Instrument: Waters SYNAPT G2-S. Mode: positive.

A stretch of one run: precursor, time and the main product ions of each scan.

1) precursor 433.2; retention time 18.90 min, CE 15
58.1  20
86.1  89
153.1  19
165.1  20
221.2  17
222.1  47
249.2  16
272.0  24
280.8  16
283.3  21
387.2  25
388.2  100
388.2  23
389.2  18
389.2  18
433.2  84
433.3  20
433.4  43

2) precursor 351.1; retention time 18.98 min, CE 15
53.7  48
70.9  57
83.8  35
93.2  39
105.3  39
115.0  40
171.3  35
192.2  41
205.7  55
222.4  38
251.0  44
300.9  36
312.7  37
319.1  39
322.4  39
336.3  61
351.1  100
351.2  47

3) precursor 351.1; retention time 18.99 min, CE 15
69.1  23
98.1  27
127.3  12
140.1  20
168.1  17
230.2  12
250.0  20
305.2  20
306.1  37
306.2  15
306.3  22
306.7  14
308.3  11
334.3  18
336.3  54
351.1  100
351.3  16
351.3  15

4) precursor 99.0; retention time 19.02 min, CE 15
52.3  49
53.2  44
58.5  44
61.2  57
68.0  100
69.3  43
73.0  41
75.0  56
75.3  92
76.5  49
78.2  52
78.9  48
79.0  95
83.7  44
85.7  52
86.3  43
86.7  54
93.8  48

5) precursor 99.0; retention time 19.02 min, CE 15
54.4  53
54.5  60
57.3  83
86.9  54
95.8  100

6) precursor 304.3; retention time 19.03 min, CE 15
60.7  22
71.3  29
87.3  39
91.1  55
93.2  27
93.3  32
137.9  25
156.2  24
186.9  27
201.6  24
205.3  24
212.2  46
234.9  31
235.3  24
241.5  33
255.2  31
255.9  32
304.3  100

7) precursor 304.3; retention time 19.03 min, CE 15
52.7  9
56.8  15
91.1  21
92.1  13
133.9  10
168.1  13
181.2  9
193.1  9
203.5  11
212.2  38
214.7  9
223.1  12
226.8  10
231.7  11
253.1  9
256.8  11
273.0  9
304.3  100

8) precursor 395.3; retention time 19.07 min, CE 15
71.4  40
79.6  27
83.0  45
121.4  29
138.8  31
147.1  30
180.6  42
186.3  28
201.3  39
295.7  28
306.2  28
336.2  59
352.1  27
372.7  51
373.2  32
386.0  27
387.0  49
395.3  100

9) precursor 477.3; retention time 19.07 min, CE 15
97.4  11
98.3  8
135.1  14
191.1  9
207.0  28
220.4  13
225.0  9
225.3  9
266.2  19
281.0  11
294.2  28
363.7  10
369.8  14
396.2  12
402.0  9
406.3  9
432.2  71
477.3  100

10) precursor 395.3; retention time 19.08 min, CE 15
110.1  76
166.1  82
209.0  60
233.9  46
282.3  42
293.0  54
331.2  40
333.2  42
350.2  41
352.1  41
353.1  100
353.2  42
354.1  54
363.7  100
365.7  64
378.4  41
395.3  44
395.4  63

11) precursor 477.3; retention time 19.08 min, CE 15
162.1  8
208.0  9
225.0  10
236.0  6
243.1  8
248.2  8
251.0  12
294.2  24
327.2  8
339.2  9
342.7  9
386.2  10
419.9  7
432.2  8
432.2  46
437.3  8
463.0  7
477.3  100

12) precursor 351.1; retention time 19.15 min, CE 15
88.8  61
94.9  49
118.0  69
119.5  44
136.2  48
143.0  45
170.1  52
190.5  53
225.1  52
240.8  48
248.1  48
251.3  45
255.7  58
281.1  59
305.9  100
328.8  49
336.3  68
351.1  69

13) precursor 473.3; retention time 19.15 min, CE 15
139.1  24
152.1  42
166.1  33
189.0  55
248.2  21
356.7  30
377.7  39
386.2  23
390.7  22
391.2  20
400.2  20
401.0  19
414.2  35
415.2  21
432.2  100
443.8  23
456.4  25
473.3  84

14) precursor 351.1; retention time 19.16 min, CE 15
52.8  41
54.2  19
84.2  21
86.1  19
103.8  27
112.1  36
153.0  19
157.9  36
203.2  23
248.0  34
259.2  22
281.1  29
306.1  61
309.3  29
336.3  53
338.3  20
351.1  67
351.2  100

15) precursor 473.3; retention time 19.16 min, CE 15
79.0  100
140.1  58
163.1  65
163.4  72
166.1  54
194.1  59
213.1  62
222.2  56
302.2  55
358.8  64
377.2  69
384.2  58
432.2  89
432.2  57
450.8  58
451.3  53
473.3  91
473.4  75

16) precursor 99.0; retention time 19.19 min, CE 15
52.6  50
53.9  46
56.1  52
61.4  41
62.9  41
63.5  41
64.3  50
69.9  48
72.3  50
74.2  50
80.3  100
80.4  46
87.9  50
88.9  87
96.4  93
98.9  41
99.0  52
99.1  50

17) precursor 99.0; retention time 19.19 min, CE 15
52.9  52
64.5  56
81.1  100

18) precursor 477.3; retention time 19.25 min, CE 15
51.3  20
64.8  9
68.3  10
71.4  15
84.8  9
153.1  12
156.1  8
163.1  11
244.3  12
263.5  10
294.2  26
306.5  9
345.5  12
386.2  8
410.6  13
432.2  25
432.2  13
477.3  100

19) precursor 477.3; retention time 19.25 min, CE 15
84.1  9
118.1  9
163.1  9
207.0  13
207.0  8
208.0  11
276.2  20
281.1  19
294.2  12
295.2  12
363.2  12
386.2  12
429.7  8
432.2  8
432.2  34
432.2  49
448.2  9
477.3  100

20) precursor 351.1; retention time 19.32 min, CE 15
62.7  60
97.6  76
99.0  53
100.2  89
102.5  76
104.8  58
105.5  100
134.5  51
171.0  57
238.4  50
239.1  84
245.3  67
250.3  75
280.3  63
310.7  72
323.2  88
336.3  54
351.1  100

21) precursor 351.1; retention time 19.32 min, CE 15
94.7  9
124.1  14
151.1  15
160.1  19
245.0  18
245.2  44
247.2  20
252.8  14
293.8  10
294.7  16
295.9  11
298.1  12
306.1  28
311.3  16
330.7  14
336.3  19
351.1  100
351.2  10

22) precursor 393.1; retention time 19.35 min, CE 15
54.7  24
70.5  18
88.5  21
89.1  20
98.2  16
112.1  19
147.5  17
226.5  18
232.9  18
239.3  16
281.4  19
314.6  21
321.7  23
322.2  24
346.7  23
351.1  100
352.1  24
353.1  27

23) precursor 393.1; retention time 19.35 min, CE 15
121.0  21
166.1  18
211.1  31
216.7  19
218.4  37
242.4  30
257.2  35
287.3  19
320.3  18
324.1  17
331.2  19
344.2  63
351.1  100
351.2  34
352.1  27
352.1  52
359.1  21
393.3  23

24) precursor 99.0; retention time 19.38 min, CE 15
62.9  100
84.4  93

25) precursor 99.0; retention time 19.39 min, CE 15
99.2  100

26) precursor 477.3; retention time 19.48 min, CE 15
51.4  18
58.6  16
59.6  25
84.6  21
153.4  27
186.7  17
191.1  15
207.0  34
223.6  17
281.0  28
294.2  19
386.2  16
393.6  16
432.2  94
433.2  33
471.1  14
477.3  100
477.3  40

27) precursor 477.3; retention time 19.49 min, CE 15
118.3  13
120.5  9
171.4  9
207.0  11
219.1  10
266.2  12
276.2  12
277.2  10
281.1  12
294.2  21
356.1  15
396.9  15
415.2  14
415.8  13
428.8  12
432.2  100
450.8  36
477.3  91

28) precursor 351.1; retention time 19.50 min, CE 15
70.5  61
79.5  50
79.8  61
83.8  39
102.3  42
119.8  44
162.9  64
189.5  47
196.1  44
239.2  38
252.1  45
281.1  39
288.2  49
327.6  47
336.3  51
351.1  76
351.3  39
351.3  100

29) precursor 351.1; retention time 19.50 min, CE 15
62.4  26
79.9  27
86.1  42
100.2  41
168.2  30
175.8  35
251.5  43
265.0  33
268.3  27
281.1  35
281.2  58
306.1  100
318.5  34
333.3  29
351.1  81
351.1  66
351.2  40
351.3  32

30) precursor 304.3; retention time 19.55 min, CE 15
55.9  20
56.9  23
70.2  20
85.4  20
89.0  24
91.1  40
93.0  17
147.1  18
187.0  20
194.6  20
212.2  21
223.2  19
227.9  17
239.8  20
251.5  21
271.2  22
272.1  26
304.3  100

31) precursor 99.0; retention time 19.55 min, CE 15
71.5  58
78.4  73
80.5  59
95.5  100

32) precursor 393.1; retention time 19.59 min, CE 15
60.4  45
60.7  47
100.8  34
127.4  32
138.7  39
179.3  33
187.2  33
189.4  33
248.6  57
252.0  33
321.7  32
351.1  100
351.1  39
352.1  53
353.1  37
367.6  52
376.2  43
376.4  37

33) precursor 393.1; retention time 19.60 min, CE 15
86.8  100
116.7  85
167.1  57
178.1  50
268.2  42
270.1  41
278.7  38
310.8  47
314.1  81
321.7  68
325.2  40
351.0  74
351.1  44
351.1  64
352.1  56
353.1  56
354.1  43
393.2  51

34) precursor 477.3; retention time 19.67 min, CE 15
78.6  20
124.1  15
189.1  21
207.0  56
267.0  21
294.2  21
314.2  18
316.2  16
324.6  19
363.9  25
387.4  22
398.4  19
403.6  18
432.2  100
432.2  21
437.4  24
477.3  89
477.5  16

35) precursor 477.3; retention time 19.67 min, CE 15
54.0  17
138.1  8
149.0  10
178.4  9
202.9  12
223.1  9
266.2  12
267.0  18
294.2  15
294.2  38
312.2  9
328.9  11
369.5  9
394.3  8
432.2  84
452.4  9
477.3  26
477.3  100

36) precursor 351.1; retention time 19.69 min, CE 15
86.3  47
95.9  35
96.9  30
112.1  44
127.7  48
129.1  44
166.4  39
248.3  42
283.0  44
289.0  36
298.4  61
303.3  47
306.1  32
348.5  39
351.1  31
351.1  100
351.2  85
351.3  40

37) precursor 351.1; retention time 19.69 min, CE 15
112.1  17
117.0  17
118.1  17
126.1  20
149.9  16
156.4  26
246.6  16
282.0  17
290.0  17
296.2  21
334.3  20
336.3  18
351.0  28
351.1  100
351.1  28
351.2  16
351.3  34
351.4  18

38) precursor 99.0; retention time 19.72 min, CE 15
53.4  98
54.9  88
58.1  81
60.6  100
63.2  67
64.9  95
67.1  100
68.3  57
75.0  69
75.1  62
76.0  83
79.2  76
79.3  67
79.9  100
82.8  79
83.8  88
87.5  61
93.2  62

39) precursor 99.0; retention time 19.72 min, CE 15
53.8  54
55.1  100
63.0  54
67.5  54
72.4  93
85.4  54
87.5  67
90.9  57

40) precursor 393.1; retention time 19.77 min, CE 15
58.0  46
73.4  23
73.6  21
78.4  28
93.9  21
129.2  22
130.7  29
165.2  22
192.4  22
214.1  31
237.2  33
271.5  22
329.2  26
329.5  21
351.1  100
354.1  24
354.1  21
372.5  22

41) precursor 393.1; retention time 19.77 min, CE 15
101.0  15
125.1  13
161.6  14
172.0  19
229.7  14
239.5  16
287.2  16
301.2  14
306.2  14
344.7  16
350.2  19
351.1  100
351.7  18
352.1  23
352.2  17
353.0  14
375.3  16
378.2  21

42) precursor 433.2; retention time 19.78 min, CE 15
57.3  23
77.1  23
77.4  35
147.1  27
179.7  24
203.8  28
216.1  29
222.1  32
227.0  25
251.9  44
262.6  34
277.3  30
388.2  98
389.2  29
403.3  41
414.3  41
433.2  63
433.2  100

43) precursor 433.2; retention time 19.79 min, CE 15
79.0  19
146.1  25
164.1  48
165.1  21
190.1  24
222.1  36
250.2  15
314.5  20
361.3  20
387.2  18
388.2  91
390.2  23
403.0  17
433.1  17
433.2  100
433.2  53
433.3  25
433.3  41

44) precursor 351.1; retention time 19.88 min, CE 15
68.8  51
70.5  76
126.7  45
156.0  63
168.1  51
173.5  49
179.9  44
184.1  61
191.6  76
214.9  46
243.0  55
263.7  100
270.9  51
293.9  69
306.1  58
328.2  52
333.9  53
351.1  59

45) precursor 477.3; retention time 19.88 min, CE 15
121.1  10
153.1  7
163.1  7
207.0  20
223.1  10
242.2  8
259.9  9
276.2  8
294.2  15
294.2  39
295.2  10
306.5  10
327.3  8
386.2  8
432.2  44
433.2  18
450.8  9
477.3  100

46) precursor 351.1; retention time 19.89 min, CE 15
79.0  9
109.1  9
120.9  9
124.1  17
140.1  10
168.1  25
202.6  10
249.0  12
259.2  11
265.6  15
306.1  16
322.7  11
324.3  14
335.4  10
336.3  23
337.3  11
347.8  22
351.1  100

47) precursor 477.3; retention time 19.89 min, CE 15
191.1  23
201.8  12
207.0  43
281.1  18
294.2  56
327.3  17
382.2  13
414.2  12
431.2  14
432.2  31
432.2  20
432.2  20
433.2  13
433.2  20
434.2  36
448.3  12
477.3  100
477.3  33

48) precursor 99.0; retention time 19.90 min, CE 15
50.1  47
50.1  49
54.6  87
56.8  75
58.2  100
60.2  61
62.2  73
65.5  46
67.1  89
71.2  45
72.0  66
77.0  92
77.5  54
83.5  52
84.0  45
84.9  59
91.8  92
93.6  54

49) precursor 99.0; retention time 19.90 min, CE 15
70.4  100
82.8  61

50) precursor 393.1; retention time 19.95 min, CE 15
54.1  63
64.1  58
73.0  70
111.4  62
134.3  57
156.9  68
159.0  54
220.9  100
228.1  55
248.5  58
251.2  61
265.3  68
272.3  54
281.0  54
336.5  67
351.1  93
351.1  94
353.1  60

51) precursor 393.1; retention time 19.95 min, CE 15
107.7  16
112.1  13
164.0  22
204.0  11
234.2  11
249.0  16
249.0  11
250.5  11
291.0  11
318.8  44
343.7  13
345.0  11
348.2  15
350.2  11
351.1  100
355.5  14
369.8  13
372.7  14

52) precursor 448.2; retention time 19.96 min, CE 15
69.0  100
70.1  41
74.8  44
77.4  45
96.4  41
128.3  46
217.6  79
221.1  45
238.9  51
249.6  48
263.0  49
329.2  44
335.3  55
360.2  46
404.2  42
413.5  56
429.8  51
440.3  47

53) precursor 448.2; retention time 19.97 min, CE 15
69.0  100
118.1  65
129.1  52
155.1  47
155.4  54
165.1  47
179.1  80
250.8  55
258.1  73
311.7  49
327.0  65
328.5  52
334.8  59
335.3  49
417.7  45
428.8  93
429.3  81
447.9  46

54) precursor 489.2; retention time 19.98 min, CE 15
60.3  22
89.5  20
110.6  15
133.7  19
164.4  15
171.4  16
184.9  26
302.7  31
331.6  14
362.2  17
378.1  15
396.3  15
404.6  21
444.4  90
489.3  15
489.3  23
489.3  15
489.4  100

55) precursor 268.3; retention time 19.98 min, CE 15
66.9  12
68.4  23
82.9  17
97.1  14
129.0  9
137.1  16
140.1  10
140.1  23
140.1  11
194.0  13
209.0  9
211.6  12
215.3  12
226.2  10
226.2  24
227.9  54
259.1  12
268.3  100

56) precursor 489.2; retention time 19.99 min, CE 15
91.1  7
164.1  8
303.2  6
311.6  11
371.3  7
373.2  7
405.4  8
422.6  7
426.3  8
437.3  9
438.2  6
444.4  100
445.2  12
445.4  14
465.8  10
466.3  12
489.3  9
489.4  86

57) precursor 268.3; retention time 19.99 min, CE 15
52.8  7
64.6  10
82.1  9
98.1  12
98.1  21
141.1  8
168.9  9
193.0  14
193.0  33
197.7  9
211.2  8
224.1  15
225.2  9
225.2  28
226.1  24
228.0  14
265.3  14
268.3  100

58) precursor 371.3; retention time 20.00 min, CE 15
52.8  3
62.6  3
69.7  3
90.9  2
91.1  3
153.7  3
159.2  2
185.2  2
228.2  2
247.8  3
267.0  4
267.0  3
268.0  3
268.3  100
269.3  19
347.1  3
353.2  4
371.2  3

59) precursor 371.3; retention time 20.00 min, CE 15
97.1  2
110.1  2
179.0  2
254.4  2
258.7  4
267.0  9
268.3  100
269.3  7
269.3  13
350.2  3
350.2  2
351.7  2

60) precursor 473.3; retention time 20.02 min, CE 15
51.8  13
63.8  15
65.7  18
184.1  18
294.2  17
307.2  13
336.7  15
386.2  14
400.7  17
408.1  17
419.8  13
432.2  35
432.2  18
450.8  13
451.3  13
459.3  17
473.3  100
473.3  30

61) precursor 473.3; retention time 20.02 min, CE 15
133.1  22
166.1  31
197.8  16
264.2  24
266.2  20
306.6  23
308.7  20
325.7  16
374.7  18
412.2  26
427.2  18
429.4  24
431.2  16
432.2  100
450.8  26
473.3  15
473.3  47
473.5  21

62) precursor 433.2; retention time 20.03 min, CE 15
61.6  14
67.2  15
67.6  14
95.5  28
127.9  15
130.4  15
140.3  20
170.6  17
222.1  69
287.2  16
290.9  19
387.2  16
388.2  34
388.2  22
389.2  20
433.2  100
433.3  58
433.4  28

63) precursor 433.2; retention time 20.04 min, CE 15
50.1  19
86.1  20
119.1  22
137.1  21
165.1  33
229.1  24
249.2  23
305.0  21
387.2  19
388.2  36
388.2  35
390.2  19
390.2  19
403.3  34
433.2  24
433.2  100
433.3  37
433.3  21

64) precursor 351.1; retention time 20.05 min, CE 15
52.2  21
53.9  21
60.1  20
93.2  22
95.8  24
116.5  21
177.3  20
187.5  27
212.6  28
223.6  24
227.0  37
242.4  36
249.0  23
281.1  24
322.4  22
336.3  27
351.1  100
351.3  26

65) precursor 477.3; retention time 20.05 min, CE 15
207.0  18
248.2  13
276.2  16
281.0  13
281.1  28
282.0  16
282.1  14
307.8  25
308.3  14
414.2  13
414.2  15
432.2  92
433.2  26
435.2  14
445.0  13
468.3  12
477.3  68
477.3  100

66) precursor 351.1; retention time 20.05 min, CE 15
77.7  19
84.2  24
97.8  21
112.1  23
168.1  27
187.0  43
198.8  26
241.2  57
281.0  27
282.1  22
309.8  20
320.1  25
324.6  38
335.3  20
336.3  74
351.1  100
351.1  27
351.3  41

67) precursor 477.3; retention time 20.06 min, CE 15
139.1  16
164.1  16
166.1  13
205.5  19
207.0  16
232.6  12
277.2  24
281.1  32
294.2  21
330.5  15
386.2  17
407.8  15
432.2  100
433.2  33
450.8  22
459.0  15
477.3  67
477.3  17

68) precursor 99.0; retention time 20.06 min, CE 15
50.6  32
53.6  87
54.2  100
54.4  52
59.8  44
63.6  97
67.4  41
68.5  48
71.3  70
76.9  42
77.3  39
77.3  44
77.8  49
83.0  52
84.4  99
85.2  37
88.9  34
95.0  35

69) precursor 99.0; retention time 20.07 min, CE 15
70.6  45
70.6  100
82.9  31
92.3  29
93.9  24

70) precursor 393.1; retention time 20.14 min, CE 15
61.2  43
64.9  34
70.9  27
158.0  33
166.1  30
176.1  26
193.1  26
221.5  40
240.7  27
275.4  34
319.0  31
345.2  39
345.6  41
351.1  70
353.1  28
367.0  27
372.7  100
392.7  30

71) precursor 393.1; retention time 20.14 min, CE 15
78.7  15
121.1  14
166.1  27
166.4  18
173.3  11
230.6  11
260.7  10
274.0  13
278.7  29
310.3  10
340.4  22
351.1  100
352.1  21
353.1  28
372.7  10
381.8  16
387.3  11
393.4  13

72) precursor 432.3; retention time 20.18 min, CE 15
52.1  39
75.6  17
95.3  20
105.3  20
137.1  27
161.1  22
201.5  20
222.1  18
247.9  17
249.2  33
268.2  17
284.9  15
294.5  17
387.2  100
388.2  16
388.2  59
432.2  16
432.3  60

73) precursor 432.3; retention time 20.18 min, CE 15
86.1  46
137.1  63
139.1  53
162.6  28
180.1  24
194.1  29
222.1  26
262.2  36
275.2  38
387.2  35
387.2  65
388.2  50
388.2  30
388.2  34
401.0  41
421.9  26
432.2  28
432.4  100

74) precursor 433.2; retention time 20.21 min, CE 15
50.4  25
52.3  29
61.9  28
67.4  58
71.1  23
121.0  30
138.1  25
145.1  25
165.1  24
190.1  36
222.2  33
223.2  36
245.0  45
358.6  26
388.2  100
415.3  28
433.2  74
433.3  31
